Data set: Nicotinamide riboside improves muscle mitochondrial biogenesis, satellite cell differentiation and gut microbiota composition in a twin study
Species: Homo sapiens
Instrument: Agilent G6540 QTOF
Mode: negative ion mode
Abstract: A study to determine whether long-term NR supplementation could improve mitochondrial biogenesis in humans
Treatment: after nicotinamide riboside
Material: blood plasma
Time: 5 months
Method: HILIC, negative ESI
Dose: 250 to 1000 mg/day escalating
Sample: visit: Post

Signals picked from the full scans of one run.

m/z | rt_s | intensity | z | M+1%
605.005 | 22 | 1.1e3 | - | -
546.994 | 22 | 1.1e3 | - | -
829.003 | 22 | 1.0e3 | - | -
764.994 | 22 | 9.1e2 | - | -
695.003 | 22 | 8.9e2 | - | -
587.002 | 22 | 1.2e3 | - | -
921.008 | 22 | 8.8e2 | - | -
806.996 | 22 | 8.1e2 | - | -
568.997 | 24 | 1.1e3 | - | -
455.003 | 24 | 1.1e3 | - | -
298.996 | 26 | 1.3e3 | - | -
719.002 | 26 | 1.2e3 | - | -
847.010 | 26 | 1.2e3 | - | -
714.998 | 26 | 1.1e3 | - | -
841.005 | 26 | 9.9e2 | - | -
977.009 | 26 | 8.9e2 | - | -
673.004 | 27 | 1.3e3 | - | -
843.006 | 27 | 1.2e3 | - | -
861.004 | 27 | 8.7e2 | - | -
959.017 | 27 | 8.6e2 | - | -
607.004 | 27 | 1.3e3 | - | -
461.000 | 27 | 1.2e3 | - | -
729.003 | 27 | 1.2e3 | - | -
735.003 | 27 | 1.2e3 | - | -
711.003 | 27 | 1.1e3 | - | -
899.005 | 27 | 1.1e3 | - | -
204.993 | 27 | 1.1e3 | - | -
162.996 | 27 | 1.1e3 | - | -
803.006 | 27 | 1.0e3 | - | -
813.003 | 27 | 1.0e3 | - | -
893.008 | 27 | 1.0e3 | - | -
937.012 | 27 | 9.8e2 | - | -
689.002 | 27 | 9.6e2 | - | -
885.007 | 27 | 9.4e2 | - | -
983.013 | 27 | 9.1e2 | - | -
979.005 | 27 | 9.0e2 | - | -
873.004 | 27 | 8.8e2 | - | -
941.010 | 27 | 8.2e2 | - | -
769.006 | 28 | 1.3e3 | - | -
819.006 | 28 | 1.3e3 | - | -
